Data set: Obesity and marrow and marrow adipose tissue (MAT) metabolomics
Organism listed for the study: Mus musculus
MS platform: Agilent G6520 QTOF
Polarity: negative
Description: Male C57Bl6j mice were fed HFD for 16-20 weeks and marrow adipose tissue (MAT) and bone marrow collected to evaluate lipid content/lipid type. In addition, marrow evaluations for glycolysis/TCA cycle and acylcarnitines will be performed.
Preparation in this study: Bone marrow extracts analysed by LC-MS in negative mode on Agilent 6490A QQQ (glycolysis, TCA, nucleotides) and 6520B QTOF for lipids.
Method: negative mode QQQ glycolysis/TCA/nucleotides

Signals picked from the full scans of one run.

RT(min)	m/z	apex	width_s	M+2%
2.12	353.139	1.8e3	34	-
2.12	605.273	1.7e3	8	-
2.12	94.927	1.7e3	12	-
2.14	247.044	3.2e4	16	-
2.14	268.804	5.2e3	9	-
2.14	441.179	4.1e3	36	-
2.14	415.177	3.5e3	22	-
2.14	369.141	3.3e3	12	-
2.14	137.894	3.1e3	26	-
2.14	472.245	2.6e3	9	-
2.14	502.231	2.3e3	9	-
2.14	358.158	2.3e3	10	-
2.14	150.889	1.7e3	13	-
2.15	331.105	3.1e3	8	-
2.15	388.142	2.9e3	22	-
2.15	315.118	2.8e3	11	-
2.15	486.232	2.4e3	18	-
2.15	313.114	2.1e3	9	-
2.15	250.044	1.8e3	14	-
2.17	194.908	5.5e3	17	-
2.17	469.208	3.4e3	13	-
2.17	459.192	3.1e3	10	-
2.17	388.139	2.7e3	8	-
2.17	372.145	2.6e3	22	-
2.19	249.037	1.4e4	14	-
2.19	329.102	5.4e3	15	-
2.19	355.147	2.2e3	7	-
2.19	625.315	2.1e3	6	-
2.19	367.145	1.9e3	22	-
2.27	128.037	2.1e3	21	-
2.29	135.897	8.2e3	27	-
2.29	521.240	1.7e3	7	-
2.30	160.914	4.2e3	14	-
2.30	413.180	2.6e3	11	-
2.32	116.930	9.9e4	17	-
2.32	114.936	5.4e3	17	-
2.32	158.915	4.3e3	14	-
2.32	130.946	3.0e3	15	-
2.32	115.922	2.5e3	13	-
2.32	625.321	2.0e3	10	-
2.34	100.935	9.4e3	13	-
2.35	621.324	4.6e4	16	40
2.35	585.347	3.3e4	15	-
2.37	117.930	1.1e4	17	-
2.37	955.978	5.0e3	16	-
2.37	118.930	3.6e3	16	-
2.37	369.145	2.8e3	11	-
2.37	101.935	2.7e3	14	-
2.37	957.976	1.8e3	15	-
2.39	371.151	5.4e3	21	-
2.39	555.263	3.7e3	8	-
2.39	313.112	3.3e3	15	-
2.39	413.173	2.7e3	5	-
2.39	565.263	2.5e3	8	-
2.39	357.146	2.3e3	13	-
2.39	618.287	2.0e3	11	-
2.39	578.252	1.8e3	9	-
2.40	461.188	1.4e4	5	-
2.40	575.252	1.4e4	5	69
2.40	519.224	1.4e4	4	-
2.40	517.219	1.3e4	5	-
2.40	445.189	1.3e4	7	-
2.40	649.290	1.2e4	4	-
2.40	593.261	1.1e4	4	-
2.40	591.253	1.0e4	4	-
2.40	387.152	1.0e4	5	-
2.40	501.216	9.7e3	24	-
2.40	533.226	9.7e3	6	108
2.40	505.218	9.2e3	3	-
2.40	651.292	8.6e3	4	73
2.40	633.289	8.5e3	5	81
2.40	443.181	8.2e3	21	-
2.40	459.189	8.2e3	3	-
2.40	665.293	8.2e3	4	-
2.40	609.263	8.1e3	3	-
2.40	559.251	8.1e3	35	97
2.40	431.181	7.9e3	6	-
2.40	573.247	7.8e3	6	-
2.40	647.285	7.7e3	4	-
2.40	531.229	7.5e3	4	-
2.40	631.283	7.4e3	8	-
2.40	475.198	7.4e3	5	-
2.40	457.188	7.0e3	5	-
2.40	723.327	6.8e3	4	-
2.40	707.327	6.8e3	5	70
2.40	401.161	6.7e3	5	-
2.40	667.298	6.6e3	5	-
2.40	589.256	6.6e3	5	-
2.40	537.238	6.4e3	7	-
2.40	663.294	6.3e3	4	-
2.40	447.195	6.3e3	6	-
2.40	521.233	6.3e3	3	-
2.40	563.252	6.3e3	5	-
2.40	605.265	6.3e3	4	-
2.40	547.238	5.9e3	3	-
2.40	689.322	5.8e3	6	-
2.40	429.186	5.7e3	21	-
2.40	619.281	5.6e3	6	-
2.40	417.162	5.6e3	3	-
2.40	389.155	5.6e3	5	-
2.40	403.169	5.4e3	7	-
2.40	675.323	5.2e3	4	-
2.40	603.270	5.2e3	6	-
2.40	385.152	5.1e3	10	-
2.40	725.333	5.1e3	5	83
2.40	693.317	5.1e3	5	-
2.40	721.323	5.1e3	6	-
2.40	765.353	4.9e3	5	-
2.40	345.126	4.9e3	3	-
2.40	629.291	4.8e3	7	-
2.40	343.120	4.8e3	4	-
2.40	681.300	4.6e3	5	-
2.40	507.217	4.6e3	4	-
2.40	739.330	4.4e3	3	-
2.40	613.296	4.4e3	3	-
2.40	669.312	4.3e3	5	-
2.40	491.210	4.3e3	5	-
2.40	611.279	4.2e3	5	-
2.40	677.309	4.1e3	5	-
2.40	763.359	4.1e3	5	-
2.40	645.294	4.1e3	4	-
2.40	779.358	4.1e3	5	-
2.40	551.242	4.1e3	7	-
2.40	661.304	4.0e3	6	-
2.40	399.154	3.8e3	5	-
2.40	383.150	3.8e3	26	-
2.40	481.229	3.7e3	4	-
2.40	781.362	3.7e3	5	79
2.40	741.340	3.5e3	6	-
2.40	405.176	3.5e3	4	-
2.40	695.320	3.5e3	6	-
2.40	685.318	3.4e3	3	-
2.40	703.325	3.4e3	7	-
2.40	751.347	3.4e3	5	-
2.40	735.342	3.3e3	6	-
2.40	797.366	3.3e3	5	-
2.40	671.327	3.3e3	6	-
2.40	767.356	3.2e3	6	-
2.40	627.287	3.2e3	5	-
2.40	373.151	3.1e3	18	-
2.40	583.304	3.1e3	5	-
2.40	597.294	3.1e3	5	108
2.40	553.257	3.0e3	7	-
2.40	733.354	3.0e3	5	-
2.40	729.352	3.0e3	6	-
2.40	719.331	2.9e3	4	-
2.40	795.358	2.9e3	6	-
2.40	743.352	2.8e3	6	-
2.40	701.330	2.8e3	4	-
2.40	731.355	2.6e3	5	-
2.40	801.375	2.6e3	6	-
2.40	713.345	2.6e3	6	-
2.40	407.194	2.6e3	34	-
2.40	755.346	2.5e3	6	-
2.40	359.131	2.5e3	11	-
2.40	821.390	2.4e3	5	-
2.40	759.358	2.4e3	5	-
2.40	113.062	2.3e3	6	-
2.40	506.229	2.2e3	8	-
2.40	269.086	2.0e3	5	-
2.40	490.224	1.9e3	4	-
2.40	684.307	1.9e3	5	-
2.40	596.277	1.8e3	7	-
2.40	789.381	1.8e3	7	109
2.40	775.362	1.8e3	6	-
2.40	363.167	1.7e3	7	-
2.40	602.285	1.7e3	12	-
2.42	705.324	6.0e3	9	-
2.42	477.209	4.4e3	6	-
2.42	470.258	3.4e3	3	-
2.42	761.361	3.1e3	6	-
2.42	839.389	3.0e3	4	-
2.42	823.394	2.6e3	6	-
2.42	807.385	2.6e3	8	-
2.42	777.370	2.4e3	5	-
2.42	837.393	2.3e3	5	-
2.42	785.371	2.1e3	8	-
2.42	819.395	2.0e3	7	-
2.42	289.109	2.0e3	6	-
2.42	855.398	1.9e3	5	-
2.42	835.396	1.9e3	5	-
2.42	853.393	1.8e3	5	-
2.44	197.810	9.7e3	8	-
2.44	195.813	8.0e3	7	-
2.44	153.871	6.9e3	6	-
2.44	155.868	4.4e3	6	-
2.44	199.808	4.4e3	8	-
2.45	160.844	3.1e3	27	-
2.47	487.286	2.7e3	17	-
2.47	132.869	1.9e3	11	-
2.49	162.842	4.4e3	26	-
2.50	164.840	2.6e3	17	-
2.50	944.947	1.7e3	8	-
2.67	380.978	1.7e3	18	-
2.70	314.909	2.1e3	60	-
2.83	473.282	1.9e3	8	-
2.85	421.231	2.6e5	8	8
2.87	479.191	2.5e3	8	-
2.97	293.182	2.1e3	10	-
3.02	249.977	4.1e3	57	-
